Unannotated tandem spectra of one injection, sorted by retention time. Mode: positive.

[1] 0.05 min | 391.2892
m/z:71.1038; height:157
m/z:113.0597; height:313
m/z:148.9910; height:859
m/z:167.0461; height:211
m/z:261.1585; height:164
m/z:279.1617; height:999
m/z:373.0630; height:117
m/z:373.9446; height:74

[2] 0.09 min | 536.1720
m/z:149.0465; height:460
m/z:167.0572; height:224
m/z:221.0866; height:77
m/z:223.0659; height:100
m/z:281.0541; height:425
m/z:299.0649; height:999
m/z:341.0207; height:68
m/z:344.9800; height:206
m/z:359.0317; height:164
m/z:415.0411; height:477

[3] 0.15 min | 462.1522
m/z:348.3326; height:92
m/z:399.0187; height:70
m/z:399.9562; height:44
m/z:412.9598; height:54
m/z:417.8731; height:108
m/z:426.3807; height:60
m/z:430.2252; height:57
m/z:433.2117; height:270
m/z:444.1011; height:390
m/z:445.1337; height:999

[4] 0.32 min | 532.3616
m/z:375.1757; height:949
m/z:431.2387; height:999
m/z:487.3018; height:426
m/z:532.3611; height:69

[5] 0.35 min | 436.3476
m/z:98.9852; height:999
m/z:183.0433; height:81
m/z:208.9554; height:54
m/z:210.9520; height:146
m/z:212.9494; height:69
m/z:229.0048; height:80
m/z:230.0071; height:61
m/z:248.1042; height:49
m/z:269.7360; height:49
m/z:380.0250; height:47

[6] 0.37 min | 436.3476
m/z:228.9886; height:55
m/z:322.9299; height:120
m/z:324.9469; height:120
m/z:373.2659; height:50
m/z:380.0972; height:41
m/z:391.2507; height:999
m/z:418.2299; height:53
m/z:419.1281; height:80

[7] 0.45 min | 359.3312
m/z:172.0139; height:43
m/z:278.2444; height:69
m/z:296.2400; height:386
m/z:313.2826; height:52
m/z:314.2266; height:999
m/z:341.1609; height:104
m/z:342.1342; height:50

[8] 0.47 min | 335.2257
m/z:128.9547; height:58
m/z:149.0246; height:100
m/z:194.1162; height:72
m/z:275.1208; height:70
m/z:303.1154; height:237
m/z:317.2620; height:999

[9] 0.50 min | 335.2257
m/z:149.1175; height:197
m/z:205.0992; height:325
m/z:223.0448; height:277
m/z:233.1803; height:109
m/z:279.1480; height:143
m/z:290.3541; height:119
m/z:303.3059; height:107
m/z:307.1467; height:105
m/z:317.2696; height:999
m/z:318.2592; height:139

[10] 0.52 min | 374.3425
m/z:255.3221; height:43
m/z:276.2970; height:55
m/z:311.2242; height:289
m/z:319.1049; height:999
m/z:329.2051; height:914
m/z:330.0328; height:43
m/z:336.3764; height:82
m/z:356.2075; height:210
m/z:357.3422; height:144
m/z:358.0565; height:109

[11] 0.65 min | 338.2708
m/z:254.1655; height:77
m/z:293.1263; height:396
m/z:295.1062; height:76
m/z:296.6934; height:75
m/z:303.3788; height:112
m/z:306.2842; height:144
m/z:310.0966; height:100
m/z:311.0792; height:116
m/z:320.1040; height:999
m/z:321.1625; height:748

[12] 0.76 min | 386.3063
m/z:264.1106; height:52
m/z:275.2421; height:113
m/z:276.1770; height:999
m/z:293.2510; height:149
m/z:294.2102; height:166
m/z:323.2342; height:380
m/z:339.3042; height:127
m/z:341.1514; height:503
m/z:368.2682; height:119
m/z:369.1672; height:127

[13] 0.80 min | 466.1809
m/z:259.0370; height:57
m/z:388.3734; height:42
m/z:410.1919; height:59
m/z:421.1954; height:75
m/z:434.1838; height:999
m/z:448.3330; height:166
m/z:449.2303; height:844
m/z:451.0383; height:47
m/z:456.8985; height:76

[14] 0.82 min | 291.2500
m/z:151.1629; height:174
m/z:177.1388; height:98
m/z:221.0622; height:193
m/z:235.2036; height:119
m/z:249.0985; height:112
m/z:259.2858; height:105
m/z:263.2061; height:120
m/z:273.1577; height:999
m/z:274.2529; height:413
m/z:275.2673; height:239

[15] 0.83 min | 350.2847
m/z:176.1094; height:417
m/z:198.1147; height:246
m/z:206.1192; height:549
m/z:221.8326; height:140
m/z:233.1815; height:174
m/z:234.1150; height:386
m/z:262.1813; height:267
m/z:290.1792; height:999
m/z:318.1725; height:830
m/z:336.1822; height:553

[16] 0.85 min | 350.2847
m/z:194.1634; height:223
m/z:220.1141; height:214
m/z:290.1980; height:978
m/z:291.1457; height:120
m/z:292.3307; height:999
m/z:305.2999; height:285
m/z:318.2065; height:330
m/z:332.2466; height:623
m/z:333.2989; height:239
m/z:340.8901; height:120

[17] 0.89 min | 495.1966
m/z:181.0277; height:97
m/z:313.1231; height:93
m/z:331.1338; height:641
m/z:369.1862; height:478
m/z:377.0952; height:434
m/z:387.1969; height:731
m/z:409.1214; height:426
m/z:433.1582; height:999
m/z:465.1848; height:608
m/z:495.1952; height:327

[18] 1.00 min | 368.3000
m/z:142.0508; height:47
m/z:198.1143; height:999
m/z:290.1778; height:219
m/z:318.1716; height:55
m/z:350.1995; height:530

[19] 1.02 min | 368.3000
m/z:142.0066; height:43
m/z:198.0444; height:492
m/z:290.2439; height:265
m/z:309.0956; height:46
m/z:327.0530; height:75
m/z:336.0517; height:76
m/z:340.3672; height:48
m/z:350.2015; height:999
m/z:351.2812; height:148
m/z:368.2971; height:47

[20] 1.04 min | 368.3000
m/z:198.0618; height:281
m/z:290.2296; height:143
m/z:323.2097; height:47
m/z:327.1343; height:83
m/z:336.1714; height:64
m/z:350.1815; height:999
m/z:351.2203; height:130

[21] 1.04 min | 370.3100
m/z:138.9940; height:124
m/z:195.0379; height:277
m/z:208.1333; height:110
m/z:220.1324; height:125
m/z:316.2266; height:70
m/z:328.0860; height:95
m/z:330.9219; height:90
m/z:334.2381; height:999
m/z:352.2010; height:63
m/z:361.9658; height:215

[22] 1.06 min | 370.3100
m/z:307.2708; height:152
m/z:315.2081; height:110
m/z:325.3434; height:298
m/z:328.1406; height:154
m/z:329.0574; height:140
m/z:334.3166; height:999
m/z:335.2382; height:161
m/z:352.2397; height:529
m/z:353.1732; height:330
m/z:355.0912; height:159

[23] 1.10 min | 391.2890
m/z:113.0751; height:328
m/z:148.9610; height:871
m/z:167.0645; height:195
m/z:261.0242; height:219
m/z:265.0945; height:48
m/z:279.0703; height:999
m/z:346.3688; height:112
m/z:359.3150; height:63
m/z:373.1781; height:263
m/z:374.2728; height:53

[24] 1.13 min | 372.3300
m/z:129.0987; height:203
m/z:260.2406; height:191
m/z:309.3257; height:409
m/z:317.1914; height:193
m/z:327.1794; height:999
m/z:334.2761; height:438
m/z:336.2700; height:161
m/z:354.4106; height:351
m/z:355.2391; height:485
m/z:356.2259; height:870

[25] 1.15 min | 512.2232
m/z:195.0596; height:106
m/z:306.1820; height:119
m/z:427.2304; height:189
m/z:449.2943; height:243
m/z:467.4604; height:162
m/z:480.3134; height:247
m/z:494.3770; height:999
m/z:495.3070; height:769
m/z:502.8150; height:275
m/z:503.7209; height:623

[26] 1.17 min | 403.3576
m/z:298.3700; height:43
m/z:316.3138; height:999
m/z:340.3923; height:72
m/z:345.3343; height:50
m/z:347.2538; height:150
m/z:358.1980; height:101
m/z:371.0885; height:75
m/z:385.2201; height:244
m/z:386.2151; height:78
m/z:387.1715; height:40

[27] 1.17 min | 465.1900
m/z:117.0111; height:174
m/z:175.0171; height:111
m/z:181.0277; height:129
m/z:213.0543; height:217
m/z:259.0159; height:173
m/z:331.1339; height:999
m/z:369.1869; height:117
m/z:377.0949; height:376
m/z:387.1971; height:210
m/z:433.1581; height:443

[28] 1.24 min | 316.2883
m/z:172.1668; height:42
m/z:280.2971; height:509
m/z:298.2644; height:999

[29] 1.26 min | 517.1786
m/z:409.1790; height:129
m/z:455.1400; height:130
m/z:487.1670; height:35
m/z:517.1780; height:999

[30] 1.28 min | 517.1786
m/z:409.1502; height:999
m/z:410.1205; height:139
m/z:454.1874; height:84
m/z:455.2086; height:682
m/z:456.1703; height:136
m/z:482.2390; height:72
m/z:487.1385; height:865
m/z:488.3202; height:216
m/z:499.2908; height:157
m/z:500.2975; height:166

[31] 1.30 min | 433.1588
m/z:320.9507; height:659
m/z:322.9059; height:242
m/z:347.0751; height:56
m/z:377.1165; height:999
m/z:378.0602; height:43

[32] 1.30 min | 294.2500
m/z:165.1292; height:54
m/z:249.2238; height:171
m/z:259.2083; height:105
m/z:277.2191; height:999

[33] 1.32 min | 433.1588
m/z:208.9326; height:43
m/z:210.8451; height:45
m/z:318.9165; height:52
m/z:320.8956; height:682
m/z:322.8960; height:287
m/z:347.0895; height:61
m/z:377.0653; height:999
m/z:415.0350; height:46

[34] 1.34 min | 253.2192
m/z:137.1804; height:40
m/z:141.0608; height:93
m/z:151.1407; height:68
m/z:207.1923; height:223
m/z:217.1968; height:253
m/z:235.1873; height:999
m/z:236.1774; height:55

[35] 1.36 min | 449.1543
m/z:260.9951; height:130
m/z:337.0266; height:447
m/z:393.0903; height:999
m/z:449.1520; height:227

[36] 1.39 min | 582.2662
m/z:331.1332; height:148
m/z:369.1870; height:150
m/z:377.0944; height:85
m/z:387.1969; height:352
m/z:409.1216; height:267
m/z:433.1588; height:441
m/z:439.1319; height:71
m/z:465.1848; height:782
m/z:495.1953; height:999

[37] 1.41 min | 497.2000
m/z:332.1371; height:182
m/z:333.1395; height:450
m/z:371.1921; height:406
m/z:379.1004; height:312
m/z:389.2026; height:706
m/z:411.1269; height:347
m/z:434.1611; height:169
m/z:435.1641; height:999
m/z:467.1906; height:667
m/z:497.2011; height:391

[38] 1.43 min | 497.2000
m/z:389.1881; height:56
m/z:411.1917; height:115
m/z:435.2074; height:87
m/z:441.1387; height:76
m/z:465.2373; height:61
m/z:466.3733; height:124
m/z:467.1775; height:999

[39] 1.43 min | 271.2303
m/z:98.9769; height:999
m/z:129.9863; height:407
m/z:168.0083; height:422
m/z:168.9143; height:411
m/z:183.9375; height:522
m/z:184.8904; height:416
m/z:208.9742; height:653
m/z:230.1434; height:445
m/z:231.9249; height:854
m/z:253.1661; height:517

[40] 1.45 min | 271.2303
m/z:97.1120; height:122
m/z:167.0864; height:89
m/z:197.1520; height:132
m/z:211.1443; height:87
m/z:215.1442; height:133
m/z:225.1679; height:108
m/z:235.2425; height:212
m/z:239.1341; height:254
m/z:253.1468; height:999
m/z:254.2685; height:120

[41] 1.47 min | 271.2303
m/z:173.0619; height:124
m/z:197.2051; height:165
m/z:199.2397; height:310
m/z:211.2249; height:205
m/z:212.9951; height:183
m/z:239.2820; height:808
m/z:242.2587; height:96
m/z:253.2110; height:999
m/z:254.2150; height:152
m/z:256.2204; height:91

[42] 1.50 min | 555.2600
m/z:465.1386; height:41
m/z:495.3151; height:129
m/z:496.2469; height:592
m/z:497.2027; height:999
m/z:537.2155; height:68

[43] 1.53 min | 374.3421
m/z:239.2349; height:121
m/z:283.2245; height:235
m/z:300.2686; height:118
m/z:311.1901; height:527
m/z:318.1524; height:357
m/z:319.3129; height:446
m/z:329.3042; height:999
m/z:356.3268; height:275
m/z:357.2268; height:162
m/z:358.1580; height:165

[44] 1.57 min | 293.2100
m/z:221.2663; height:80
m/z:237.1702; height:114
m/z:247.2149; height:87
m/z:251.2958; height:58
m/z:257.1720; height:61
m/z:258.1669; height:63
m/z:261.1956; height:113
m/z:265.2825; height:57
m/z:275.1275; height:999
m/z:276.2153; height:805

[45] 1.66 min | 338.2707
m/z:254.1436; height:112
m/z:292.2495; height:200
m/z:293.3352; height:503
m/z:303.1871; height:228
m/z:306.2388; height:212
m/z:308.2498; height:112
m/z:310.1051; height:102
m/z:320.1033; height:943
m/z:321.2837; height:999
m/z:329.7130; height:125

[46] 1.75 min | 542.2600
m/z:371.1931; height:68
m/z:388.1996; height:54
m/z:389.2022; height:136
m/z:411.1273; height:100
m/z:435.1638; height:176
m/z:441.1375; height:49
m/z:466.1892; height:120
m/z:467.1906; height:564
m/z:496.2001; height:137
m/z:497.2011; height:999

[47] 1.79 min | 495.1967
m/z:181.0278; height:109
m/z:313.1230; height:100
m/z:331.1340; height:616
m/z:369.1864; height:457
m/z:377.0952; height:400
m/z:387.1972; height:726
m/z:409.1217; height:438
m/z:433.1586; height:999
m/z:465.1852; height:617
m/z:495.1955; height:329

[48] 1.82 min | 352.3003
m/z:268.0121; height:46
m/z:289.0495; height:61
m/z:292.2654; height:75
m/z:293.3221; height:61
m/z:294.1802; height:999
m/z:294.9011; height:57
m/z:307.2776; height:185
m/z:324.1592; height:48
m/z:334.3566; height:284
m/z:335.3151; height:185

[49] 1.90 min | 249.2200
m/z:121.1106; height:82
m/z:133.1498; height:57
m/z:153.1419; height:51
m/z:175.1831; height:58
m/z:189.1657; height:102
m/z:193.1511; height:182
m/z:217.1429; height:261
m/z:221.1732; height:168
m/z:231.2032; height:999
m/z:232.1624; height:117

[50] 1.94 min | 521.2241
m/z:463.1231; height:566
m/z:476.4649; height:76
m/z:486.4545; height:100
m/z:503.1924; height:342
m/z:504.2811; height:999

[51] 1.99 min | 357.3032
m/z:115.0988; height:113
m/z:202.1873; height:74
m/z:269.1147; height:98
m/z:276.2320; height:63
m/z:292.2260; height:88
m/z:294.2645; height:356
m/z:312.2529; height:999
m/z:312.9115; height:87
m/z:339.2100; height:370
m/z:340.2488; height:261

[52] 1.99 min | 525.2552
m/z:369.1863; height:154
m/z:424.1330; height:213
m/z:463.1692; height:348
m/z:480.1961; height:999

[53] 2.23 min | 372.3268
m/z:155.0848; height:259
m/z:172.0994; height:870
m/z:259.2029; height:226
m/z:295.1645; height:390
m/z:309.2311; height:453
m/z:327.1064; height:999
m/z:340.3052; height:149
m/z:354.1787; height:659
m/z:355.1313; height:670
m/z:356.0035; height:967

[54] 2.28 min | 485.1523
m/z:373.3875; height:41
m/z:385.3434; height:50
m/z:427.2423; height:79
m/z:441.1195; height:45
m/z:450.2845; height:49
m/z:455.2212; height:999
m/z:457.1922; height:44
m/z:467.4364; height:223
m/z:468.3222; height:82

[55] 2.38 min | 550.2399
m/z:449.2833; height:85
m/z:463.2217; height:999
m/z:487.2115; height:76
m/z:494.2007; height:82
m/z:505.4787; height:321
m/z:506.2854; height:163
m/z:509.1312; height:76
m/z:527.7515; height:61
m/z:532.3738; height:147
m/z:533.2001; height:121

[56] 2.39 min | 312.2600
m/z:137.8249; height:70
m/z:142.9390; height:71
m/z:253.8920; height:184
m/z:255.1818; height:86
m/z:258.1804; height:159
m/z:265.0035; height:64
m/z:277.2192; height:999
m/z:294.2451; height:418
m/z:295.2311; height:578
m/z:312.2601; height:185

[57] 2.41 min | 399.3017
m/z:98.9855; height:100
m/z:101.0973; height:163
m/z:143.0116; height:181
m/z:157.9816; height:65
m/z:163.8291; height:63
m/z:176.1743; height:69
m/z:199.0751; height:999
m/z:212.8093; height:63
m/z:299.1649; height:169
m/z:367.1131; height:78

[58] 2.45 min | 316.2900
m/z:197.8000; height:56
m/z:224.1988; height:42
m/z:226.0891; height:224
m/z:256.0994; height:999
m/z:270.1180; height:42
m/z:272.1337; height:60
m/z:284.0942; height:415

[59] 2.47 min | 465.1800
m/z:275.0110; height:160
m/z:276.0144; height:129
m/z:277.0154; height:266
m/z:331.1335; height:42
m/z:352.0471; height:58
m/z:353.0480; height:135
m/z:408.1095; height:225
m/z:409.1121; height:921
m/z:433.1576; height:42
m/z:465.1751; height:999

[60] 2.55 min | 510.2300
m/z:195.0407; height:50
m/z:454.0575; height:41
m/z:464.3800; height:177
m/z:465.2509; height:999
m/z:467.2233; height:60
m/z:478.1520; height:225
m/z:492.3392; height:130
m/z:493.3571; height:89
m/z:500.9214; height:42
m/z:501.8542; height:42

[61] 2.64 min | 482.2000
m/z:419.3706; height:96
m/z:425.1859; height:67
m/z:426.2180; height:120
m/z:437.3488; height:83
m/z:450.2159; height:51
m/z:452.0926; height:154
m/z:464.4196; height:209
m/z:465.2387; height:999
m/z:473.8867; height:78

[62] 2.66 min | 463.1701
m/z:275.0108; height:224
m/z:351.0427; height:195
m/z:407.1062; height:999
m/z:463.1689; height:411

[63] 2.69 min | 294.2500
m/z:165.1291; height:82
m/z:277.2191; height:999

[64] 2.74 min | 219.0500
m/z:109.1061; height:119
m/z:135.0799; height:78
m/z:137.1039; height:182
m/z:140.9478; height:999
m/z:163.2004; height:164
m/z:165.0420; height:78
m/z:173.1681; height:118
m/z:187.1320; height:74
m/z:191.1921; height:275
m/z:201.0750; height:416

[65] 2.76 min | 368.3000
m/z:119.0159; height:70
m/z:156.8306; height:72
m/z:162.2061; height:79
m/z:198.1144; height:999
m/z:202.8776; height:68
m/z:247.9556; height:82
m/z:253.1401; height:67
m/z:290.1777; height:213
m/z:318.1717; height:109
m/z:350.1991; height:576

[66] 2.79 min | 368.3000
m/z:198.0714; height:242
m/z:290.2168; height:145
m/z:309.1206; height:83
m/z:310.1915; height:148
m/z:323.2299; height:270
m/z:327.1800; height:175
m/z:332.3086; height:118
m/z:336.2221; height:78
m/z:350.1844; height:999
m/z:351.2656; height:205

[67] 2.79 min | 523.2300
m/z:108.0455; height:999
m/z:407.1056; height:447
m/z:412.0496; height:48
m/z:463.1679; height:215
m/z:505.1077; height:126

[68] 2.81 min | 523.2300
m/z:463.1977; height:999
m/z:505.1446; height:417
m/z:506.2298; height:102

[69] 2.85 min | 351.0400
m/z:146.9508; height:204
m/z:174.9741; height:67
m/z:176.9998; height:365
m/z:241.1083; height:82
m/z:291.1677; height:120
m/z:293.2268; height:64
m/z:305.3181; height:94
m/z:319.2315; height:78
m/z:321.0399; height:999
m/z:333.2512; height:431

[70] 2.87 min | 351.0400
m/z:146.9947; height:238
m/z:175.0431; height:67
m/z:176.9744; height:416
m/z:241.1137; height:84
m/z:291.1378; height:90
m/z:305.1625; height:88
m/z:319.2285; height:124
m/z:320.9709; height:999
m/z:323.1812; height:65
m/z:333.2559; height:272

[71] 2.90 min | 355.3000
m/z:103.1308; height:170
m/z:255.0958; height:319
m/z:266.9522; height:370
m/z:276.1587; height:281
m/z:292.2631; height:999
m/z:299.1081; height:304
m/z:310.3062; height:752
m/z:323.1155; height:149
m/z:337.1684; height:410
m/z:338.2253; height:265

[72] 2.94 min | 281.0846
m/z:121.0661; height:56
m/z:239.1303; height:999
m/z:245.0990; height:45
m/z:263.1095; height:47

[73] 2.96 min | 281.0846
m/z:116.1198; height:508
m/z:179.1130; height:108
m/z:181.1991; height:107
m/z:207.2232; height:94
m/z:225.1400; height:88
m/z:239.1553; height:919
m/z:245.2148; height:232
m/z:249.0730; height:263
m/z:263.1286; height:999
m/z:264.1938; height:810

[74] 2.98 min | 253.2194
m/z:207.2079; height:171
m/z:211.0968; height:49
m/z:217.1734; height:174
m/z:235.1685; height:999
m/z:236.1922; height:58

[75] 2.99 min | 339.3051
m/z:155.8496; height:245
m/z:165.1141; height:231
m/z:183.1516; height:371
m/z:201.1524; height:245
m/z:212.9138; height:221
m/z:275.0938; height:337
m/z:307.1198; height:999

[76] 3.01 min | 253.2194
m/z:197.1411; height:51
m/z:207.2236; height:203
m/z:217.1329; height:180
m/z:235.1718; height:999

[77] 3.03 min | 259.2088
m/z:131.1390; height:49
m/z:147.1086; height:44
m/z:159.1640; height:76
m/z:161.1116; height:155
m/z:175.1600; height:236
m/z:185.1428; height:74
m/z:201.0867; height:46
m/z:215.1945; height:65
m/z:231.2249; height:220
m/z:241.1692; height:999

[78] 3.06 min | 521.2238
m/z:291.1466; height:63
m/z:319.2478; height:65
m/z:437.5031; height:88
m/z:463.0760; height:119
m/z:476.8081; height:109
m/z:490.2727; height:44
m/z:498.3357; height:46
m/z:503.4128; height:620
m/z:504.3773; height:999
m/z:519.3425; height:53

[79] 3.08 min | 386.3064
m/z:255.1191; height:93
m/z:259.2458; height:50
m/z:276.1910; height:679
m/z:292.2721; height:108
m/z:294.1942; height:203
m/z:305.2031; height:170
m/z:323.1487; height:999
m/z:341.1736; height:296
m/z:368.3382; height:74
m/z:369.2661; height:103

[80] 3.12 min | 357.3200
m/z:172.1740; height:76
m/z:245.1770; height:60
m/z:285.2603; height:62
m/z:294.2605; height:131
m/z:312.2378; height:999
m/z:339.2844; height:165
m/z:340.2171; height:61

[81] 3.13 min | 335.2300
m/z:121.0296; height:133
m/z:149.0248; height:107
m/z:194.1173; height:57
m/z:241.0521; height:81
m/z:317.2621; height:999

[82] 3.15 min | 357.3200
m/z:172.1801; height:65
m/z:294.3449; height:102
m/z:312.2009; height:999
m/z:339.2130; height:229
m/z:340.1310; height:103

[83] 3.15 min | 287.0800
m/z:116.0540; height:516
m/z:125.0011; height:57
m/z:160.9780; height:76
m/z:177.0692; height:999
m/z:222.9710; height:41
m/z:224.9676; height:88
m/z:287.0838; height:829

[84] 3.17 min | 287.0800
m/z:88.0125; height:60
m/z:115.9738; height:999
m/z:177.0422; height:917
m/z:189.1243; height:53
m/z:223.0023; height:136
m/z:224.9930; height:120
m/z:231.0041; height:94
m/z:244.2123; height:82
m/z:259.2814; height:72
m/z:269.2265; height:627

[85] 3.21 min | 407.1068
m/z:177.0856; height:70
m/z:321.0858; height:45
m/z:351.0631; height:999
m/z:377.1212; height:100

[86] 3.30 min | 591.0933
m/z:326.9808; height:999
m/z:528.2479; height:53
m/z:569.9238; height:53
m/z:573.1861; height:114
m/z:574.1748; height:64
m/z:582.1494; height:57

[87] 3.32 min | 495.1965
m/z:387.2039; height:65
m/z:409.1229; height:161
m/z:433.1550; height:102
m/z:439.1725; height:120
m/z:450.2948; height:42
m/z:463.1696; height:406
m/z:465.1052; height:999
m/z:466.2961; height:55
m/z:477.2228; height:265
m/z:478.1259; height:61

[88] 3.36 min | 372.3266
m/z:116.0600; height:221
m/z:130.0230; height:122
m/z:208.1581; height:133
m/z:260.2192; height:358
m/z:309.3133; height:218
m/z:327.1801; height:764
m/z:340.2343; height:148
m/z:354.2651; height:617
m/z:355.1139; height:446
m/z:356.1173; height:999

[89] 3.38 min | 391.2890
m/z:148.9336; height:794
m/z:167.0247; height:174
m/z:261.1418; height:167
m/z:279.1299; height:999
m/z:345.2249; height:44
m/z:346.1924; height:41
m/z:359.1510; height:45
m/z:373.2612; height:94
m/z:374.1694; height:42

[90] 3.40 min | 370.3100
m/z:116.0997; height:332
m/z:314.1606; height:225
m/z:325.2014; height:632
m/z:326.1397; height:233
m/z:328.1981; height:425
m/z:329.1614; height:472
m/z:338.4028; height:352
m/z:352.2374; height:737
m/z:353.1935; height:999
m/z:355.1661; height:409

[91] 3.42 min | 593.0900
m/z:327.1877; height:203
m/z:328.9393; height:999
m/z:513.5515; height:56
m/z:517.4187; height:75
m/z:533.4023; height:52
m/z:574.5109; height:147
m/z:575.4169; height:114
m/z:576.3711; height:73
m/z:584.4188; height:105

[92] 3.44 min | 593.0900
m/z:327.0092; height:297
m/z:327.9521; height:48
m/z:328.9365; height:999
m/z:470.6808; height:43
m/z:530.1517; height:46
m/z:570.7471; height:96
m/z:574.6706; height:150
m/z:575.5239; height:214
m/z:578.2976; height:70
m/z:584.5624; height:96

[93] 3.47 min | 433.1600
m/z:215.1154; height:77
m/z:223.0198; height:105
m/z:245.0171; height:126
m/z:279.1004; height:295
m/z:320.9572; height:999
m/z:322.9292; height:414
m/z:335.2519; height:79
m/z:377.1038; height:943
m/z:415.2578; height:94
m/z:416.2577; height:91

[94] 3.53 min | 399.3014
m/z:199.0497; height:149
m/z:255.2219; height:95
m/z:299.1471; height:999
m/z:381.1516; height:105

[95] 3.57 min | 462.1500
m/z:243.2184; height:73
m/z:399.2859; height:209
m/z:412.3647; height:75
m/z:416.4797; height:76
m/z:430.2683; height:75
m/z:433.2047; height:243
m/z:444.3226; height:253
m/z:445.2253; height:999
m/z:453.4219; height:76
m/z:457.8079; height:82

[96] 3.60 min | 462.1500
m/z:396.9378; height:65
m/z:399.2739; height:302
m/z:406.2390; height:64
m/z:407.2752; height:65
m/z:417.1560; height:269
m/z:433.1561; height:237
m/z:444.2688; height:353
m/z:445.1664; height:999
m/z:452.8013; height:53
m/z:453.7776; height:89

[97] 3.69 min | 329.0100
m/z:98.9853; height:280
m/z:116.0541; height:999
m/z:118.0498; height:81
m/z:174.9939; height:67
m/z:299.9693; height:74
m/z:329.0087; height:776

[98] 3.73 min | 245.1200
m/z:147.0842; height:200
m/z:162.9496; height:779
m/z:185.1624; height:278
m/z:189.1133; height:241
m/z:199.1818; height:217
m/z:203.1672; height:554
m/z:213.1727; height:206
m/z:217.1502; height:243
m/z:227.1955; height:999
m/z:227.8770; height:195

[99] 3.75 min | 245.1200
m/z:90.0021; height:158
m/z:147.0160; height:141
m/z:179.2015; height:144
m/z:187.1682; height:452
m/z:189.2241; height:180
m/z:203.1130; height:443
m/z:210.2660; height:147
m/z:212.8606; height:121
m/z:217.1380; height:284
m/z:227.1146; height:999

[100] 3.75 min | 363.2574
m/z:149.0247; height:114
m/z:194.1169; height:453
m/z:316.2277; height:999
m/z:331.1551; height:123

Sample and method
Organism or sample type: Mus musculus
Acquired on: LTQ Orbitrap Velos
Preparation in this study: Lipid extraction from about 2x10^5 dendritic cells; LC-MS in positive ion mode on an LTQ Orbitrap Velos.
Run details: time: 0 h; method: lipidomics, positive mode, LTQ Orbitrap Velos; material: dendritic cells; treatment: untreated
Project: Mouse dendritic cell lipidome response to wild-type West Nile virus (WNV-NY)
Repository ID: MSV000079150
